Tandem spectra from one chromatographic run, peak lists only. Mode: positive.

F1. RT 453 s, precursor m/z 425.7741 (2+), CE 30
M/Z = 63.7591, 70.0658, 72.0813, 81.0705, 84.0813, 86.0968, 91.7759, 97.6174, 109.3907, 114.0980, 123.1170, 124.1206, 142.5101, 143.0935, 184.1334, 184.6349, 201.3942, 202.1073, 202.7065, 203.1111, 245.1503, 264.6660, 265.1714, 284.1859, 284.6831, 285.1843, 306.7947, 311.0681, 367.2586, 384.7361, 385.2370, 409.0755, 425.7746, 485.2845, 575.8798
Relative intensity = 3, 7, 6, 23, 21, 6, 4, 4, 3, 3, 75, 4, 3, 5, 22, 4, 4, 78, 3, 5, 5, 8, 6, 17, 100, 40, 4, 6, 4, 51, 37, 4, 45, 19, 4

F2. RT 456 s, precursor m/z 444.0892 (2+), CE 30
M/Z = 67.3641, 70.0657, 74.0063, 76.0609, 84.0813, 86.0969, 91.0580, 108.2688, 120.0809, 130.3905, 148.0063, 152.0567, 166.0862, 167.0557, 180.5468, 193.0965, 203.0639, 209.1756, 211.1456, 241.0314, 263.1028, 269.0264, 295.0746, 296.0791, 325.2529, 329.0625, 354.4975, 359.0269, 398.0848, 444.0913, 526.8494
Relative intensity = 4, 18, 5, 4, 7, 19, 5, 5, 44, 5, 11, 6, 69, 5, 5, 8, 5, 5, 5, 21, 19, 23, 100, 6, 5, 39, 5, 9, 7, 58, 5

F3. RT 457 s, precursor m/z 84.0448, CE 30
M/Z = 55.0550, 56.0503, 57.0342, 84.0449
Relative intensity = 1, 19, 1, 100

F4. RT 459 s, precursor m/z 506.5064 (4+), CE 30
M/Z = 173.0919, 197.1286, 198.1237, 201.0869, 209.0917, 213.0869, 215.1395, 216.1349, 226.1185, 240.1339, 243.1333, 244.1295, 260.1967, 344.1282, 391.1941, 408.1255, 415.1652, 433.7646, 475.3234, 478.2319, 488.7754, 519.2947, 544.2079, 544.2916, 554.3358, 585.2512, 586.2560, 606.3220, 640.2961, 698.2773, 716.2915, 734.4243, 737.4177, 865.5161, 866.5106, 994.5565
Relative intensity = 17, 25, 10, 29, 17, 35, 44, 29, 51, 48, 19, 27, 24, 25, 18, 23, 9, 7, 9, 11, 21, 10, 10, 11, 14, 100, 29, 18, 8, 10, 19, 8, 27, 19, 9, 9

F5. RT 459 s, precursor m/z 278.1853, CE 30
M/Z = 57.0707, 149.0233, 167.0338
Relative intensity = 27, 100, 3

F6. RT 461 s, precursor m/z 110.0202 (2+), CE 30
M/Z = 55.0550, 68.0501, 69.0705, 77.9992, 82.0656, 86.0069, 87.0045, 87.5060, 88.0045, 94.0123, 96.0097, 97.0099, 98.5124, 113.9639, 131.9743
Relative intensity = 3, 2, 11, 3, 3, 4, 100, 5, 3, 4, 24, 5, 14, 21, 18

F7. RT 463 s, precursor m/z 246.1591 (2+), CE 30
M/Z = 57.0707, 58.0659, 70.0658, 72.0815, 84.0815, 85.0289, 86.0969, 87.1003, 90.0918, 104.1074, 113.0349, 120.0814, 126.5835, 132.1022, 176.9718, 191.0704, 192.6121, 194.9819, 224.1457, 224.6468, 246.1592, 345.1913, 402.2267
Relative intensity = 6, 9, 1, 5, 2, 2, 61, 5, 7, 3, 2, 1, 8, 4, 1, 1, 3, 2, 4, 1, 100, 1, 6

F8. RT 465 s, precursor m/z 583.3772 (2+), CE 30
M/Z = 81.0704, 84.0813, 86.0970, 102.0916, 123.1170, 129.1022, 155.0104, 159.0663, 166.1584, 176.0922, 184.1695, 202.1073, 203.1102, 216.1230, 284.1851, 298.2013, 302.1971, 324.2171, 325.7220, 334.7274, 335.2296, 369.1735, 375.7661, 385.2670, 406.2546, 476.3162, 476.8196, 485.2854, 486.2910, 499.3006, 567.3643, 583.3784, 585.3801, 768.4670, 868.5481, 986.7919
Relative intensity = 9, 22, 5, 100, 29, 9, 12, 6, 10, 3, 5, 31, 3, 66, 8, 8, 3, 4, 10, 14, 5, 3, 12, 8, 3, 13, 4, 13, 3, 3, 3, 4, 3, 3, 5, 3

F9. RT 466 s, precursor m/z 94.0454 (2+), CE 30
M/Z = 53.0394, 59.5218, 62.0243, 67.0549, 68.5270, 71.0297, 71.5302, 72.0285, 78.0377, 80.0349, 80.5357, 81.0337, 82.5376, 83.0382, 87.0428, 91.0547, 91.5428, 92.0579, 96.0530, 100.0248, 105.0451, 118.0352
Relative intensity = 15, 8, 3, 7, 12, 100, 13, 6, 5, 61, 9, 4, 25, 3, 3, 32, 3, 6, 3, 4, 10, 5

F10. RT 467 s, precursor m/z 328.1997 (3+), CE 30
M/Z = 70.0657, 81.0704, 84.0813, 85.0288, 98.9845, 102.0919, 114.5654, 115.0393, 123.0789, 123.1169, 143.0941, 143.5956, 145.0497, 155.6044, 156.1021, 156.6023, 159.0651, 162.0761, 176.0919, 184.1331, 190.1246, 190.4586, 198.7968, 202.1074, 203.1102, 216.1229, 217.1268, 227.1388, 245.1490, 250.1545, 250.6554, 264.6666, 324.2163, 416.2267, 459.2684, 779.3464
Relative intensity = 4, 22, 9, 3, 5, 3, 15, 3, 4, 69, 100, 16, 7, 3, 9, 4, 7, 3, 3, 15, 29, 8, 3, 86, 3, 29, 3, 13, 18, 14, 3, 3, 4, 14, 8, 3

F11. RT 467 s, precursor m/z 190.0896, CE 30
M/Z = 149.0233, 150.0267, 167.0341
Relative intensity = 100, 6, 2

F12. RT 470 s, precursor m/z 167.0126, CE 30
M/Z = 84.9602, 102.9706, 107.0495, 120.0810, 120.9811, 121.0653, 121.0843, 122.0601, 124.0507, 125.0707, 125.9644, 125.9863, 126.0548, 127.0391, 131.0492, 142.9668, 143.9761, 143.9970, 144.9652, 149.0233, 149.0710, 150.0548
Relative intensity = 39, 11, 2, 100, 6, 2, 13, 2, 3, 2, 3, 3, 2, 2, 4, 5, 3, 4, 2, 36, 2, 2

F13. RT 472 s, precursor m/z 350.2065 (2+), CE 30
M/Z = 58.0659, 60.0815, 70.0659, 81.0705, 84.0812, 86.0970, 92.6741, 99.0443, 115.0393, 123.1169, 140.1434, 143.0940, 143.5959, 156.1022, 159.0652, 176.0916, 184.1334, 184.6352, 202.1073, 203.1098, 216.1228, 217.1260, 228.1232, 244.9444, 245.1495, 248.9410, 250.1542, 250.1804, 250.6559, 272.9398, 290.9510, 324.2169, 341.2452, 459.2706
Relative intensity = 3, 8, 3, 9, 5, 2, 9, 3, 5, 44, 6, 100, 11, 8, 21, 6, 23, 4, 49, 5, 52, 5, 4, 4, 8, 5, 70, 2, 23, 4, 5, 9, 6, 6

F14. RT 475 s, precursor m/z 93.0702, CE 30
M/Z = 53.0394, 71.0297, 78.0375, 80.0349, 87.0426, 89.0401, 91.0547, 93.0703
Relative intensity = 31, 82, 6, 45, 2, 2, 87, 100

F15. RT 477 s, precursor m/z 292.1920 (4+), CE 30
M/Z = 81.0704, 84.0812, 92.6771, 95.0859, 99.0441, 102.0917, 116.0702, 123.1169, 124.1205, 143.0941, 143.5956, 145.0495, 156.1029, 159.0656, 184.1327, 190.1242, 193.1384, 202.1073, 203.1100, 216.1228, 223.4869, 245.1487, 250.1540, 273.1933, 275.2005, 284.1852, 302.1956, 365.2653, 405.4691, 645.1845, 866.9156, 925.7984, 931.5002, 945.1699, 1021.2996, 1163.8424
Relative intensity = 21, 7, 4, 4, 4, 38, 5, 47, 5, 100, 12, 7, 4, 5, 13, 5, 14, 50, 4, 23, 5, 7, 34, 5, 7, 6, 19, 3, 4, 3, 4, 4, 4, 4, 4, 4

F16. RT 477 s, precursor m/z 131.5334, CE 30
M/Z = 69.0705, 84.0449, 85.0482, 86.0969, 87.0044, 88.0046, 97.0098
Relative intensity = 3, 2, 4, 100, 7, 4, 6

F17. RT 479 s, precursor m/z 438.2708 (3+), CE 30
M/Z = 101.0713, 102.0553, 114.0916, 115.0870, 129.1024, 130.0499, 136.0757, 142.0863, 147.0762, 165.0546, 166.1587, 169.1336, 182.0812, 183.0849, 183.1491, 211.1443, 216.0656, 228.1330, 233.0917, 237.0870, 247.1448, 251.1026, 257.1127, 260.1609, 261.0876, 262.0706, 279.0974, 293.1912, 297.1079, 301.7058, 306.1670, 325.1865, 351.2395, 399.7643, 413.7618, 729.4585
Relative intensity = 4, 4, 70, 16, 9, 56, 63, 89, 40, 36, 8, 12, 100, 4, 27, 24, 10, 8, 13, 26, 4, 64, 10, 7, 8, 39, 23, 5, 54, 9, 10, 33, 10, 8, 4, 9

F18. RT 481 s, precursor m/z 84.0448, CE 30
M/Z = 55.0550, 56.0503, 57.0343, 74.0970, 84.0449
Relative intensity = 1, 20, 1, 1, 100

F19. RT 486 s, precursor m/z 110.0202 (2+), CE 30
M/Z = 55.0550, 68.0500, 69.0705, 77.9991, 82.0656, 86.0069, 87.0045, 87.5061, 88.0045, 94.0123, 96.0097, 97.0099, 98.5124, 113.9639, 131.9743, 154.9902
Relative intensity = 3, 2, 11, 5, 3, 3, 100, 6, 2, 4, 26, 4, 15, 20, 21, 3

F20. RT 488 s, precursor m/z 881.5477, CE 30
M/Z = 426.2120, 444.2279, 471.2583, 473.2362, 543.2981, 608.3169, 608.8152, 614.3698, 632.3264, 646.3055, 673.3297, 700.3688, 702.8547, 706.8698, 707.1047, 707.3524, 731.3722, 741.3733, 742.3741, 745.3839, 748.8892, 755.8812, 756.1414, 756.3849, 756.6404, 756.8806, 780.9144, 781.1562, 781.4043, 796.3894, 797.3826, 805.3961, 827.4148, 855.4414, 858.4587, 859.4623
Relative intensity = 25, 82, 39, 24, 71, 100, 95, 21, 24, 40, 24, 38, 20, 22, 44, 23, 39, 45, 21, 96, 40, 43, 25, 54, 22, 23, 21, 47, 21, 20, 43, 38, 21, 43, 73, 51

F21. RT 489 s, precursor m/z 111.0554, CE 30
M/Z = 55.0550, 57.0706, 68.0501, 69.0705, 70.0739, 83.0609, 83.0860, 87.0045, 88.0046, 96.0097, 97.0098, 111.0556
Relative intensity = 24, 2, 4, 100, 2, 2, 4, 35, 3, 9, 6, 9

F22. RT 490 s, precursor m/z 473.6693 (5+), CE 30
M/Z = 169.1332, 197.1290, 209.0921, 219.1497, 226.1183, 233.1649, 239.1506, 240.1341, 243.1453, 310.1750, 354.1744, 355.1603, 372.1879, 418.7538, 486.2594, 511.2952, 517.3019, 580.3145, 599.3359, 600.2988, 641.3546, 655.8726, 656.3759, 708.4011, 709.4044, 719.9183, 777.4321, 836.4943, 837.4971, 951.5231, 1050.5966, 1077.6302, 1197.6519, 1198.6576, 1311.7452, 1846.2206
Relative intensity = 87, 26, 26, 23, 55, 23, 57, 69, 55, 23, 30, 19, 29, 24, 25, 21, 27, 20, 30, 22, 20, 24, 22, 62, 21, 25, 19, 66, 21, 100, 22, 21, 32, 24, 28, 26

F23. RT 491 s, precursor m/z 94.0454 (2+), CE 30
M/Z = 53.0394, 59.5218, 62.0244, 67.0550, 68.5270, 71.0297, 71.5302, 72.0285, 78.0377, 80.0349, 80.5353, 81.0337, 82.5375, 89.0400, 91.0546, 91.5427, 92.0580, 96.0528, 100.0246, 105.0450, 118.0349
Relative intensity = 13, 11, 4, 6, 7, 100, 12, 7, 5, 52, 8, 4, 19, 3, 36, 4, 6, 4, 5, 8, 4

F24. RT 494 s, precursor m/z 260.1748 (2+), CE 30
M/Z = 58.0658, 72.0814, 88.0760, 90.0918, 102.0915, 139.1116, 140.5988, 141.1006, 191.1068, 238.1619, 238.6636, 260.1750, 373.2247, 374.2330, 430.2589, 431.2608
Relative intensity = 3, 2, 1, 5, 1, 1, 5, 1, 1, 3, 1, 100, 2, 1, 3, 1

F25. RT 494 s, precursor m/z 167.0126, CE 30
M/Z = 84.9602, 102.9706, 103.0546, 107.0861, 120.0809, 120.9809, 121.0653, 121.0843, 124.0507, 125.0710, 125.9646, 125.9865, 126.0551, 127.0498, 131.0493, 139.0865, 140.0710, 142.9671, 143.9759, 143.9968, 149.0233, 149.0597, 149.0712, 150.0544
Relative intensity = 49, 11, 2, 2, 100, 7, 3, 15, 3, 3, 3, 3, 2, 2, 3, 2, 2, 5, 3, 5, 32, 3, 2, 2

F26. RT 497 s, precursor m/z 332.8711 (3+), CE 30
M/Z = 81.0704, 84.0812, 85.0652, 95.0860, 99.0443, 102.0916, 115.0390, 123.1169, 124.1202, 140.1434, 143.0941, 143.5957, 145.0495, 155.6039, 159.0651, 176.0915, 184.1331, 184.6347, 190.1250, 202.1073, 203.1105, 216.1228, 217.1257, 221.6267, 227.1385, 228.1221, 242.1386, 243.1470, 245.1490, 250.1541, 250.6557, 284.1844, 324.2169, 416.2275, 417.2308, 459.2701
Relative intensity = 22, 9, 4, 4, 9, 5, 9, 73, 6, 6, 34, 5, 11, 6, 26, 6, 15, 4, 4, 84, 8, 100, 11, 4, 4, 5, 4, 6, 6, 46, 15, 4, 9, 21, 4, 11

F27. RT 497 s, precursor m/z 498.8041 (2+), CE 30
M/Z = 70.0658, 81.0704, 84.0813, 86.0968, 102.0918, 115.0392, 123.1169, 159.0652, 176.0919, 184.1331, 202.1074, 216.1229, 217.1266, 242.1382, 250.1537, 284.1853, 284.6830, 285.1844, 291.1928, 298.2005, 322.2487, 391.7431, 392.2460, 435.3329, 436.3372, 453.3433, 454.3464, 485.2845, 699.4052, 700.4092
Relative intensity = 2, 9, 5, 4, 4, 4, 29, 10, 4, 5, 28, 100, 7, 5, 4, 8, 7, 7, 7, 2, 5, 16, 4, 36, 7, 49, 14, 12, 10, 2

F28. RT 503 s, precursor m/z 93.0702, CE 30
M/Z = 53.0394, 62.0242, 71.0297, 77.0392, 80.0349, 91.0546, 93.0703
Relative intensity = 36, 2, 94, 5, 47, 95, 100

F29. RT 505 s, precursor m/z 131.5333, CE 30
M/Z = 69.0705, 84.0449, 85.0482, 86.0969, 87.0044, 88.0046, 96.0096, 97.0099
Relative intensity = 3, 2, 5, 100, 10, 4, 2, 8

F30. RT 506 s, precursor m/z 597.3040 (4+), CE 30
M/Z = 171.1127, 176.1073, 177.1021, 181.0976, 195.1123, 199.1079, 221.1084, 221.1284, 222.1320, 226.1176, 226.1540, 229.1187, 244.1281, 249.1227, 276.1691, 277.1185, 313.1508, 314.1339, 316.8015, 331.1610, 332.1591, 376.1844, 438.2723, 459.2558, 489.2727, 574.2787, 604.3023, 687.3622, 702.1505, 782.3441, 834.8862, 851.3891, 852.4117, 1000.1780, 1063.5525, 1746.3640
Relative intensity = 3, 7, 4, 4, 3, 6, 5, 100, 5, 22, 26, 4, 4, 7, 6, 13, 4, 5, 3, 42, 5, 11, 3, 12, 4, 4, 4, 7, 3, 4, 3, 13, 4, 4, 4, 4

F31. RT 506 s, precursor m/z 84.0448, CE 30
M/Z = 55.0550, 56.0503, 57.0343, 84.0449
Relative intensity = 1, 19, 1, 100

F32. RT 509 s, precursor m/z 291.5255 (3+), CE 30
M/Z = 62.0608, 81.0704, 84.0814, 85.0653, 92.6737, 95.0860, 102.0917, 103.0949, 105.0338, 122.9241, 123.1170, 124.1206, 130.0649, 140.1433, 145.0497, 149.0596, 155.6041, 162.0764, 166.0863, 184.1335, 193.1387, 193.6404, 202.1073, 203.1092, 206.1176, 245.1511, 245.6531, 293.1918, 302.1961, 303.2003, 324.2174, 341.2461, 345.2378, 406.2223, 449.2654, 791.1916
Relative intensity = 5, 29, 9, 3, 4, 3, 100, 5, 12, 4, 98, 5, 4, 3, 3, 49, 11, 3, 5, 29, 33, 10, 58, 4, 59, 26, 11, 6, 43, 5, 10, 3, 10, 15, 5, 3

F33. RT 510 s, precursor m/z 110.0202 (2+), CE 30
M/Z = 55.0550, 68.0501, 69.0705, 77.9992, 82.0657, 86.0069, 86.5058, 87.0045, 87.5060, 88.0045, 94.0123, 96.0097, 97.0099, 98.5124, 113.9639, 131.9743, 154.9899
Relative intensity = 3, 2, 9, 4, 3, 3, 2, 100, 5, 2, 4, 27, 3, 15, 20, 21, 2

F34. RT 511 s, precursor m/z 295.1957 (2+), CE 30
M/Z = 57.0706, 67.0547, 81.0704, 85.0654, 88.8939, 89.0602, 98.2055, 105.0059, 105.0339, 122.1653, 123.0789, 123.1173, 124.1200, 140.1433, 149.0598, 166.0857, 177.2948, 184.1336, 184.6350, 197.9933, 200.5811, 202.1074, 206.1175, 207.1208, 216.6227, 225.1352, 234.1757, 245.1512, 245.6528, 271.8470, 302.1963, 327.2273, 341.2440, 441.3318, 449.2653, 450.2645
Relative intensity = 24, 9, 18, 27, 4, 7, 6, 4, 14, 4, 5, 47, 5, 20, 89, 4, 5, 68, 10, 4, 4, 41, 66, 7, 8, 8, 9, 100, 31, 6, 6, 6, 7, 7, 29, 9

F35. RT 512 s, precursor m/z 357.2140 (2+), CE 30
M/Z = 58.0658, 81.0703, 84.0813, 95.0857, 99.0443, 102.0915, 115.0391, 123.1169, 124.1203, 140.1433, 143.0940, 143.5956, 145.0495, 156.1016, 159.0651, 176.0917, 184.1332, 184.6348, 195.0991, 202.1073, 203.1104, 216.1228, 217.1263, 242.1382, 250.1540, 250.6555, 324.2169, 341.2429, 357.2146, 416.2276, 417.2309, 459.2697
Relative intensity = 2, 9, 6, 2, 8, 3, 9, 45, 4, 6, 26, 4, 2, 2, 31, 8, 15, 3, 17, 38, 3, 100, 10, 5, 46, 13, 6, 5, 2, 16, 4, 3

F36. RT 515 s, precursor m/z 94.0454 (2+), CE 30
M/Z = 53.0394, 54.0346, 59.5218, 62.0244, 67.0550, 68.5270, 71.0297, 71.5304, 72.0285, 78.0373, 80.0349, 80.5354, 81.0335, 82.5375, 83.0383, 89.0400, 91.0546, 91.5427, 92.0580, 96.0531, 100.0246, 105.0450, 118.0347
Relative intensity = 12, 3, 10, 3, 6, 7, 100, 14, 6, 5, 55, 6, 5, 20, 4, 4, 34, 5, 6, 3, 4, 7, 3

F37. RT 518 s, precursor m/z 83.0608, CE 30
M/Z = 52.9637, 55.0186, 55.0550, 56.0503, 59.0498, 70.0657, 74.0971, 83.0609
Relative intensity = 2, 3, 19, 100, 4, 2, 5, 36

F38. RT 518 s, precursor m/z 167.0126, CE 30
M/Z = 84.9602, 102.9706, 103.0545, 107.0496, 107.0857, 120.0810, 120.9810, 121.0655, 121.0842, 124.0507, 125.9642, 125.9863, 126.0551, 127.0503, 131.0492, 139.0868, 140.0714, 142.9669, 143.9747, 143.9970, 149.0233, 162.0076
Relative intensity = 44, 14, 2, 2, 2, 100, 7, 3, 14, 3, 3, 3, 3, 2, 3, 2, 2, 6, 2, 7, 30, 2

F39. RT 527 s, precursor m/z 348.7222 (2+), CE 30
M/Z = 73.0291, 80.0550, 81.0712, 87.0447, 89.0602, 92.6745, 102.0679, 107.0705, 124.0806, 133.0861, 136.0619, 144.5931, 177.1123, 180.6211, 617.1937
Relative intensity = 8, 18, 2, 8, 100, 14, 14, 4, 9, 40, 14, 2, 14, 3, 2

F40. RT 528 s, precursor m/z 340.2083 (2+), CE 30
M/Z = 55.5203, 58.0420, 71.0500, 73.0291, 80.0551, 87.0446, 89.0602, 90.0635, 92.6756, 100.0858, 102.0681, 109.7303, 124.0808, 125.3178, 133.0859, 144.4070, 177.1122, 265.9827
Relative intensity = 2, 3, 3, 21, 26, 11, 100, 4, 4, 3, 16, 3, 11, 3, 41, 3, 5, 6

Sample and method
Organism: Mus musculus
Acquired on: Thermo Q Exactive Orbitrap
This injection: strain: C57BL/6; material: kidney; treatment: unilateral ischemia-reperfusion (UIR); method: positive mode; time: day 21 after surgery; chromatography: Reversed phase; ACQUITY UPLC® HSS T3 column
Study: The metabolomic resetting effect of FG4592 in AKI to CKD transition-day 21
